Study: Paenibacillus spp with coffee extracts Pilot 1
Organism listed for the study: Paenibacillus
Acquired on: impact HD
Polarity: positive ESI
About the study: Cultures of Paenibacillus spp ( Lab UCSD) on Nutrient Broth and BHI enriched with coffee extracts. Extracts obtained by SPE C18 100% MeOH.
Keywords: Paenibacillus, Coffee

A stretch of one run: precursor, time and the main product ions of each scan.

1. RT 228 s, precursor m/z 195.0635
+++ above 30% of base peak: 138.0344. ++ 5-30%: 195.0637, 139.0378, 123.0088, 110.0351, 83.0190. + below 5%: 154.0437, 109.0038, 98.0216, 70.0211.

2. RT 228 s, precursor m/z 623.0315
+++ above 30% of base peak: 623.0314, 558.0146, 540.0034, 477.9847. ++ 5-30%: 475.9896, 455.9821, 415.9644, 413.9687, 393.9612, 331.9416.

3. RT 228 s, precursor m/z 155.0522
+++ above 30% of base peak: 78.9794. ++ 5-30%: 155.0521, 127.0549, 103.9771, 98.0211, 94.9708, 82.0235, 72.8938, 70.0214, 63.9535.

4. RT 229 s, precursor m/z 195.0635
+++ above 30% of base peak: 138.0345. ++ 5-30%: 195.0630, 139.0377, 123.0089, 110.0352, 109.0034, 83.0189. + below 5%: 154.0436, 70.0212, 69.0007.

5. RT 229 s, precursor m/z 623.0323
+++ above 30% of base peak: 623.0316, 558.0153, 540.0032, 477.9843. ++ 5-30%: 541.0063, 475.9885, 455.9821, 415.9640, 413.9697, 393.9618.

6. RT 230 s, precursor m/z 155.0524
+++ above 30% of base peak: 155.0517, 78.9797. ++ 5-30%: 127.0535, 98.0216, 94.9706, 90.9080, 82.0239, 72.8935, 70.0211, 63.9519.

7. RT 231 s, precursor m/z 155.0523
+++ above 30% of base peak: 78.9795, 63.9524. ++ 5-30%: 155.0517, 127.0525, 98.0218, 94.9708, 84.9981, 82.0237, 72.8938, 70.0210.

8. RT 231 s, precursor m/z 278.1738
+++ above 30% of base peak: 233.1135, 218.0884, 205.0773, 194.9749, 191.0603, 178.0521, 117.0346, 116.9521, 98.9374, 91.0152.

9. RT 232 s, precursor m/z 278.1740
+++ above 30% of base peak: 233.1118, 218.0877, 191.0607, 117.0344, 116.9507, 98.9375. ++ 5-30%: 194.9752, 179.0594, 155.0558, 105.0332.

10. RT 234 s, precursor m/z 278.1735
+++ above 30% of base peak: 233.1112, 218.0873, 205.0781, 191.0609, 134.9647, 117.0352, 116.9512, 98.9374. ++ 5-30%: 194.9752, 105.0328.

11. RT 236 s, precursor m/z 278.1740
+++ above 30% of base peak: 218.0856, 194.9762, 191.0616, 117.0351, 116.9511, 105.0326, 98.9373. ++ 5-30%: 205.0772, 155.0574, 134.9647.

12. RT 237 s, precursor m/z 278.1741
+++ above 30% of base peak: 205.0780, 194.9751, 191.0597, 117.0354, 116.9512, 98.9372, 91.0145. ++ 5-30%: 233.1126, 178.0513, 134.9637.

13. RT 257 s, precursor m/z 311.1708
+++ above 30% of base peak: 209.0946. ++ 5-30%: 237.0922, 210.0968, 191.0813, 188.9410, 181.0967, 170.9265, 153.0246, 152.9145, 111.0080.

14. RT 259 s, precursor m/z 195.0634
+++ above 30% of base peak: 138.0346. ++ 5-30%: 195.0634, 139.0374, 123.0087, 110.0352, 83.0192. + below 5%: 154.0439, 111.0201, 109.0038, 69.0003.

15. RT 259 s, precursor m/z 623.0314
+++ above 30% of base peak: 623.0317, 540.0033, 477.9837. ++ 5-30%: 558.0149, 541.0052, 475.9889, 455.9814, 415.9643, 413.9685, 393.9623.

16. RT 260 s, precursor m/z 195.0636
+++ above 30% of base peak: 138.0346. ++ 5-30%: 195.0634, 139.0379, 123.0087, 110.0350, 83.0194. + below 5%: 154.0439, 111.0209, 109.0033, 98.0214.

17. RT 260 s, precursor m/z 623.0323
+++ above 30% of base peak: 623.0312, 540.0032, 477.9835. ++ 5-30%: 558.0146, 475.9887, 455.9820, 415.9650, 413.9673, 393.9618, 331.9417.

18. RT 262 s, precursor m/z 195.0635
+++ above 30% of base peak: 138.0346. ++ 5-30%: 195.0633, 139.0377, 123.0089, 110.0353, 109.0030, 83.0192. + below 5%: 154.0431, 124.0110, 98.0217.

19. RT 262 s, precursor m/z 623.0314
+++ above 30% of base peak: 623.0317, 558.0146, 540.0036, 477.9841. ++ 5-30%: 475.9886, 455.9806, 415.9651, 413.9690, 393.9629, 331.9424.

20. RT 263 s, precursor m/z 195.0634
+++ above 30% of base peak: 138.0346. ++ 5-30%: 195.0630, 139.0371, 123.0091, 110.0353, 109.0035, 83.0195. + below 5%: 154.0432, 69.0006.

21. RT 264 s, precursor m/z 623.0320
+++ above 30% of base peak: 623.0317, 558.0138, 540.0031, 477.9836. ++ 5-30%: 475.9889, 455.9818, 415.9652, 413.9691, 393.9611, 331.9414.

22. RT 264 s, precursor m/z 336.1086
+++ above 30% of base peak: 336.1086. ++ 5-30%: 308.0724, 292.9720, 256.9548, 252.9477, 197.9516, 134.9632, 116.9514, 101.9124, 98.9368.

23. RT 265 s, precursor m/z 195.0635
+++ above 30% of base peak: 138.0346, 110.0351. ++ 5-30%: 195.0635, 139.0370, 123.0090, 83.0191. + below 5%: 154.0444, 111.0198, 109.0029, 98.0222.

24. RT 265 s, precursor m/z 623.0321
+++ above 30% of base peak: 623.0318, 558.0148, 540.0037, 477.9846. ++ 5-30%: 475.9891, 455.9811, 415.9647, 413.9684, 393.9615, 331.9421.

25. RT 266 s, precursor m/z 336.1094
+++ above 30% of base peak: 336.1091. ++ 5-30%: 292.9681, 274.9608, 256.9463, 234.9392, 215.9633, 197.9510, 194.9710, 134.9647, 98.9372.

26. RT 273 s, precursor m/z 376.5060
+++ above 30% of base peak: 359.1894, 358.1855, 343.1620. ++ 5-30%: 360.1838, 319.1264, 316.9465, 292.9679, 274.9550, 211.0552, 148.9827.

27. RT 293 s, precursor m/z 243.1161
+++ above 30% of base peak: 116.9512, 98.9372. ++ 5-30%: 243.1175, 157.9862, 154.0466, 152.9770, 134.9627, 120.0449, 98.0214, 70.0210.

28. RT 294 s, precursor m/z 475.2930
+++ above 30% of base peak: 363.1598, 307.0975, 251.0278. ++ 5-30%: 405.1487, 364.1624, 308.0948, 252.0309, 222.9433, 195.0677, 80.9071.

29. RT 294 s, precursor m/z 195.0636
+++ above 30% of base peak: 138.0346, 110.0354. ++ 5-30%: 195.0630, 139.0376, 123.0090, 83.0191. + below 5%: 154.0453, 109.0036, 70.0206, 69.0006.

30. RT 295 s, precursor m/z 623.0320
+++ above 30% of base peak: 623.0320, 558.0141, 540.0035, 477.9847. ++ 5-30%: 475.9892, 455.9818, 415.9642, 413.9693, 393.9616, 331.9408.

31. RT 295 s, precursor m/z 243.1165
+++ above 30% of base peak: 134.9648, 116.9513, 98.9371. ++ 5-30%: 243.1142, 200.9929, 154.0430, 152.9796, 124.0543, 120.0461, 102.9318.

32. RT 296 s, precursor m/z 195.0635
+++ above 30% of base peak: 138.0347. ++ 5-30%: 195.0637, 139.0381, 123.0086, 110.0354, 109.0030, 83.0191. + below 5%: 154.0467, 98.0205, 69.0006.

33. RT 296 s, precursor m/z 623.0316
+++ above 30% of base peak: 623.0310, 558.0140, 540.0033, 477.9842. ++ 5-30%: 541.0073, 475.9882, 455.9818, 415.9630, 413.9680, 393.9621.

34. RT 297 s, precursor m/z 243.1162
+++ above 30% of base peak: 116.9507, 98.9373. ++ 5-30%: 154.0457, 152.9762, 138.9579, 134.9622, 120.0460, 98.0194. + below 5%: 124.0522.

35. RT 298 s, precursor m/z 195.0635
+++ above 30% of base peak: 138.0348. ++ 5-30%: 195.0632, 139.0364, 123.0090, 110.0356, 109.0032, 83.0192. + below 5%: 153.0371, 98.0225, 81.0038.

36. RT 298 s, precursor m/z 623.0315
+++ above 30% of base peak: 623.0318, 558.0141, 540.0039, 477.9843. ++ 5-30%: 475.9895, 455.9810, 415.9665, 413.9703, 393.9622, 331.9418.

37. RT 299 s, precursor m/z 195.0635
+++ above 30% of base peak: 138.0346. ++ 5-30%: 195.0630, 139.0375, 123.0086, 110.0351, 83.0193. + below 5%: 154.0445, 111.0366, 109.0037, 98.0216.

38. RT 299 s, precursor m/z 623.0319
+++ above 30% of base peak: 623.0315, 558.0148, 540.0035, 477.9852. ++ 5-30%: 475.9889, 455.9807, 415.9660, 413.9696, 393.9624, 331.9417.

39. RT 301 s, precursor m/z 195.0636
+++ above 30% of base peak: 138.0347. ++ 5-30%: 195.0636, 139.0377, 123.0086, 110.0353, 109.0032, 83.0191. + below 5%: 154.0437, 98.0215, 69.0003.

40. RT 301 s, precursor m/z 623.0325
+++ above 30% of base peak: 623.0313, 558.0142, 540.0030, 477.9836. ++ 5-30%: 475.9883, 455.9818, 415.9641, 413.9687, 393.9610, 331.9407.

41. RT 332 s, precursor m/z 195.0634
+++ above 30% of base peak: 138.0344. ++ 5-30%: 195.0632, 139.0378, 123.0084, 110.0349, 83.0195. + below 5%: 109.0030, 98.0222, 68.9996.

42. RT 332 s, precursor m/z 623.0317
+++ above 30% of base peak: 623.0317, 540.0027, 477.9852. ++ 5-30%: 558.0138, 541.0080, 475.9888, 455.9818, 415.9637, 413.9680, 393.9609.

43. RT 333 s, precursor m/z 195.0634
+++ above 30% of base peak: 138.0346, 110.0351. ++ 5-30%: 195.0631, 139.0380, 123.0090, 109.0035, 83.0189. + below 5%: 111.0376, 98.0220, 69.0007.

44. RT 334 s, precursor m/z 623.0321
+++ above 30% of base peak: 623.0320, 558.0153, 540.0030, 477.9846. ++ 5-30%: 541.0054, 475.9884, 455.9806, 415.9648, 413.9698, 393.9623.

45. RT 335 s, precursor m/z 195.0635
+++ above 30% of base peak: 138.0347. ++ 5-30%: 195.0636, 139.0384, 123.0086, 110.0351, 83.0192. + below 5%: 154.0443, 109.0040, 98.0218, 69.0003.

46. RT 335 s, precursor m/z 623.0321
+++ above 30% of base peak: 623.0315, 540.0035, 477.9842. ++ 5-30%: 558.0137, 475.9886, 455.9808, 415.9648, 413.9699, 393.9619, 331.9422.

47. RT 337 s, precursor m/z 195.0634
+++ above 30% of base peak: 138.0349. ++ 5-30%: 195.0635, 139.0373, 123.0082, 110.0353, 83.0190. + below 5%: 154.0435, 111.0202, 109.0028, 69.0003.

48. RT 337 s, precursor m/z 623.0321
+++ above 30% of base peak: 623.0319, 558.0140, 540.0038, 477.9853. ++ 5-30%: 475.9892, 455.9813, 415.9650, 413.9685, 393.9617, 331.9408.

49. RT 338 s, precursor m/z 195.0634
+++ above 30% of base peak: 138.0345. ++ 5-30%: 195.0634, 139.0376, 123.0089, 110.0351, 83.0185. + below 5%: 154.0440, 109.0035, 98.0224, 69.0013.

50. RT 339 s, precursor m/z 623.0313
+++ above 30% of base peak: 623.0312, 558.0132, 540.0026, 477.9833. ++ 5-30%: 475.9888, 455.9818, 415.9635, 413.9694, 393.9627, 331.9417.

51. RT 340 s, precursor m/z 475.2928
+++ above 30% of base peak: 363.1604, 307.0949, 251.0277. ++ 5-30%: 364.1656, 308.0990, 252.0326. + below 5%: 419.2273, 269.0346, 228.9651, 147.0874.

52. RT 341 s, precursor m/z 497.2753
+++ above 30% of base peak: 497.2748. ++ 5-30%: 442.2132, 441.2084, 186.9674, 128.9220. + below 5%: 177.0389, 104.9563.

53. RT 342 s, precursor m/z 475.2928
+++ above 30% of base peak: 363.1618, 307.0947, 251.0277. ++ 5-30%: 419.2281, 364.1652, 308.0995, 252.0304. + below 5%: 325.1076, 195.0647, 104.9549.

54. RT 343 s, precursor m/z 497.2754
+++ above 30% of base peak: 497.2754, 441.2103. ++ 5-30%: 442.2136, 385.1459, 195.0619, 184.8648, 104.9546. + below 5%: 268.9794.

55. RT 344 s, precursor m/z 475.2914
+++ above 30% of base peak: 363.1609, 307.0939, 251.0287. ++ 5-30%: 364.1639, 308.0981, 252.0336, 147.0878. + below 5%: 419.2284, 269.0402, 228.9573.

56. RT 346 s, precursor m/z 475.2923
+++ above 30% of base peak: 363.1624, 307.0960, 251.0280. ++ 5-30%: 364.1658, 308.1002, 269.0344, 252.0333, 186.9736, 104.9555. + below 5%: 172.9505.

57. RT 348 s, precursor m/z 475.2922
+++ above 30% of base peak: 363.1599, 307.0953, 251.0283. ++ 5-30%: 364.1588, 308.1006, 252.0300, 186.9706, 104.9578. + below 5%: 473.3382, 172.9529.

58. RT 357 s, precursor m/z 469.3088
+++ above 30% of base peak: 469.3072. ++ 5-30%: 104.9553. + below 5%: 184.8640, 176.0405, 128.9190.

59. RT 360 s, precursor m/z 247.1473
+++ above 30% of base peak: 124.0529. ++ 5-30%: 165.0864, 154.0445, 148.0559, 120.0460, 98.0208, 83.0186. + below 5%: 149.0571, 125.0567.

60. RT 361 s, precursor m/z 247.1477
+++ above 30% of base peak: 124.0528. ++ 5-30%: 165.0896, 154.0416, 148.0573, 125.0553, 120.0460, 107.0239. + below 5%: 83.0177, 80.9076.

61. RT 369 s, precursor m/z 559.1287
+++ above 30% of base peak: 559.1275, 228.9615. ++ 5-30%: 519.2579, 357.0544, 301.0430, 186.9707, 184.8636, 128.9206, 104.9564. + below 5%: 172.9505.

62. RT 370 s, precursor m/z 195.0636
+++ above 30% of base peak: 195.0632, 138.0347. ++ 5-30%: 139.0370, 123.0088, 110.0352, 83.0190. + below 5%: 109.0021, 98.0229, 70.0208, 68.9998.

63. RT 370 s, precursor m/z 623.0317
+++ above 30% of base peak: 623.0312, 540.0024, 477.9848. ++ 5-30%: 558.0150, 475.9880, 455.9831, 415.9664, 413.9681, 393.9625, 331.9406.

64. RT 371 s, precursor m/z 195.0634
+++ above 30% of base peak: 138.0346. ++ 5-30%: 195.0639, 139.0371, 123.0088, 110.0355. + below 5%: 154.0445, 109.0035, 98.0220, 83.0190, 69.0005.

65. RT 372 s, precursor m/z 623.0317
+++ above 30% of base peak: 623.0310, 558.0151, 540.0030, 477.9830. ++ 5-30%: 541.0081, 475.9896, 455.9810, 415.9640, 413.9698, 393.9611.

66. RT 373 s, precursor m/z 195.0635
+++ above 30% of base peak: 195.0631, 138.0345, 110.0354. ++ 5-30%: 139.0378, 123.0093, 83.0191. + below 5%: 154.0444, 109.0046, 98.0223, 69.0002.

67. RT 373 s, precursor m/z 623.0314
+++ above 30% of base peak: 623.0315, 558.0140, 540.0026, 477.9854. ++ 5-30%: 475.9890, 455.9822, 415.9643, 413.9696, 393.9615, 331.9411.

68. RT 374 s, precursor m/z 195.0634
+++ above 30% of base peak: 138.0345. ++ 5-30%: 195.0636, 139.0387, 123.0080, 110.0354, 83.0196. + below 5%: 154.0431, 111.0189, 109.0023.

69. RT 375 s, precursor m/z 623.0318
+++ above 30% of base peak: 623.0312, 540.0035, 477.9842. ++ 5-30%: 558.0172, 541.0076, 475.9911, 455.9811, 415.9666, 393.9613, 331.9409.

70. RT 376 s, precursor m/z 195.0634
+++ above 30% of base peak: 138.0345, 110.0349. ++ 5-30%: 195.0637, 123.0095, 109.0036, 83.0196. + below 5%: 154.0425, 139.0375, 111.0188, 70.0216.

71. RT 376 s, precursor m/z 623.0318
+++ above 30% of base peak: 623.0322, 558.0128, 540.0042, 477.9854. ++ 5-30%: 475.9880, 455.9804, 415.9643, 413.9682, 393.9619, 331.9412.

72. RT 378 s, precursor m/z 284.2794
+++ above 30% of base peak: 284.2784. ++ 5-30%: 102.0549, 88.0361, 83.0428. + below 5%: 214.1931, 95.0465.

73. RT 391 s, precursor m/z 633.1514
+++ above 30% of base peak: 633.1498. + below 5%: 357.0541, 355.0569, 284.9925, 266.8747, 228.9625, 214.9471, 184.8611, 176.0383, 128.9212.

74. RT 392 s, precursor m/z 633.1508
+++ above 30% of base peak: 633.1494. ++ 5-30%: 357.0538, 329.2313. + below 5%: 358.0578, 355.0573, 299.0469, 285.9943, 223.0411, 184.8636, 176.0422.

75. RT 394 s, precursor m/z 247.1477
+++ above 30% of base peak: 124.0533. ++ 5-30%: 165.0856, 148.0558, 125.0561, 107.0242. + below 5%: 230.1211, 189.0891, 149.0572, 120.0465, 82.9034.

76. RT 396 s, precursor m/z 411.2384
+++ above 30% of base peak: 329.2294. ++ 5-30%: 330.2346, 301.1258, 184.8648, 104.9552. + below 5%: 409.1758, 237.0911.

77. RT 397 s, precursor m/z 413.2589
+++ above 30% of base peak: 413.2582, 329.2295, 301.1256. ++ 5-30%: 330.2375, 302.1253, 188.9910, 186.8633, 184.8646, 170.9786, 104.9555.

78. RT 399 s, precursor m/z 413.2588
+++ above 30% of base peak: 413.2580, 301.1260. ++ 5-30%: 302.1301, 188.9906, 170.9771. + below 5%: 329.2307, 303.1297, 189.9932, 184.8633, 104.9558.

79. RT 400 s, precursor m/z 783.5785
+++ above 30% of base peak: 413.2586, 393.2889. ++ 5-30%: 414.2613, 394.2924, 301.1264. + below 5%: 415.2665, 395.2957.

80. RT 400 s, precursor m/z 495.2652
+++ above 30% of base peak: 413.2588. ++ 5-30%: 414.2611, 302.1291, 301.1254, 188.9912. + below 5%: 415.2649, 170.9782, 104.9557.

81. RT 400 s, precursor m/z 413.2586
+++ above 30% of base peak: 413.2583, 301.1258, 188.9902. ++ 5-30%: 302.1301, 170.9785. + below 5%: 207.0035, 189.9964.

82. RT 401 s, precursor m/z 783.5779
+++ above 30% of base peak: 413.2583, 393.2887. ++ 5-30%: 414.2621, 394.2920, 301.1263. + below 5%: 415.2647, 395.2958.

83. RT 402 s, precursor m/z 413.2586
+++ above 30% of base peak: 413.2584, 301.1261, 188.9906. ++ 5-30%: 302.1304, 170.9780. + below 5%: 319.1371, 189.9933.

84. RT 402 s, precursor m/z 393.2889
+++ above 30% of base peak: 148.9932. ++ 5-30%: 393.2881, 149.9967. + below 5%: 167.0064, 120.9937.

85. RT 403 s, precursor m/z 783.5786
+++ above 30% of base peak: 413.2584, 393.2889. ++ 5-30%: 414.2621, 394.2926, 301.1258. + below 5%: 415.2648, 395.2942.

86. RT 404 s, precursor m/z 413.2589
+++ above 30% of base peak: 413.2584, 301.1259, 188.9908. ++ 5-30%: 302.1297, 170.9777. + below 5%: 319.1341, 303.1357, 189.9944, 104.9561.

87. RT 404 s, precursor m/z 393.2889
+++ above 30% of base peak: 148.9933. ++ 5-30%: 393.2885, 149.9967. + below 5%: 281.1562, 167.0061, 120.9939.

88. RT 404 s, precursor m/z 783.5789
+++ above 30% of base peak: 413.2584, 393.2892. ++ 5-30%: 414.2619, 394.2921, 301.1260. + below 5%: 415.2666, 395.2961.

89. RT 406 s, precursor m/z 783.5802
+++ above 30% of base peak: 413.2590, 393.2889. ++ 5-30%: 414.2628, 395.2946, 394.2927, 301.1277. + below 5%: 281.1594, 228.9653, 186.9700, 184.8660.

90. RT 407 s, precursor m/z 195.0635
+++ above 30% of base peak: 195.0629, 138.0347. ++ 5-30%: 139.0381, 123.0094, 110.0357, 83.0200. + below 5%: 154.0428, 111.0372, 111.0212, 109.0013.

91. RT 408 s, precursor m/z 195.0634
+++ above 30% of base peak: 138.0346, 110.0350. ++ 5-30%: 195.0627, 123.0084, 83.0196. + below 5%: 154.0480, 139.0384, 111.0395, 109.0035, 98.0211.

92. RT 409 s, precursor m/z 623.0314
+++ above 30% of base peak: 623.0331, 558.0150, 540.0033, 477.9852. ++ 5-30%: 475.9891, 455.9819, 415.9641, 413.9700, 393.9620, 331.9407.

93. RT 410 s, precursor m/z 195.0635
+++ above 30% of base peak: 138.0345. ++ 5-30%: 195.0625, 139.0373, 123.0095, 110.0353, 109.0036, 83.0197. + below 5%: 111.0378, 98.0214, 70.0210.

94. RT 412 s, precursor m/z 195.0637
+++ above 30% of base peak: 138.0347. ++ 5-30%: 195.0632, 139.0366, 123.0091, 110.0350, 109.0039, 83.0199. + below 5%: 98.0207, 81.0026, 69.0007.

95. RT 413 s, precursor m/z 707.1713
+++ above 30% of base peak: 707.1708. + below 5%: 373.0919, 358.0541, 346.7720, 268.9802, 266.8748, 228.9638, 226.8594, 223.0410, 184.8622.

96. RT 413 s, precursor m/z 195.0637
+++ above 30% of base peak: 138.0348. ++ 5-30%: 195.0635, 139.0376, 123.0088, 110.0356, 109.0028, 83.0186. + below 5%: 111.0367.

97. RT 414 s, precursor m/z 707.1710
+++ above 30% of base peak: 707.1718. + below 5%: 357.0586, 356.0559, 355.0590, 346.7785, 228.9641, 186.9678, 184.8662, 162.8777, 104.9546.

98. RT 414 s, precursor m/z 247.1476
+++ above 30% of base peak: 124.0528. ++ 5-30%: 165.0835, 148.0564, 107.0241. + below 5%: 184.8661, 166.9842, 125.0572, 83.0183.

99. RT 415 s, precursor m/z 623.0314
+++ above 30% of base peak: 623.0336, 558.0142, 540.0040, 477.9846. ++ 5-30%: 541.0081, 475.9880, 455.9817, 415.9640, 413.9712, 393.9631.

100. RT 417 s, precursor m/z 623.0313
+++ above 30% of base peak: 623.0316, 558.0151, 540.0024, 477.9848. ++ 5-30%: 541.0048, 475.9871, 455.9794, 413.9668, 393.9614, 331.9402.
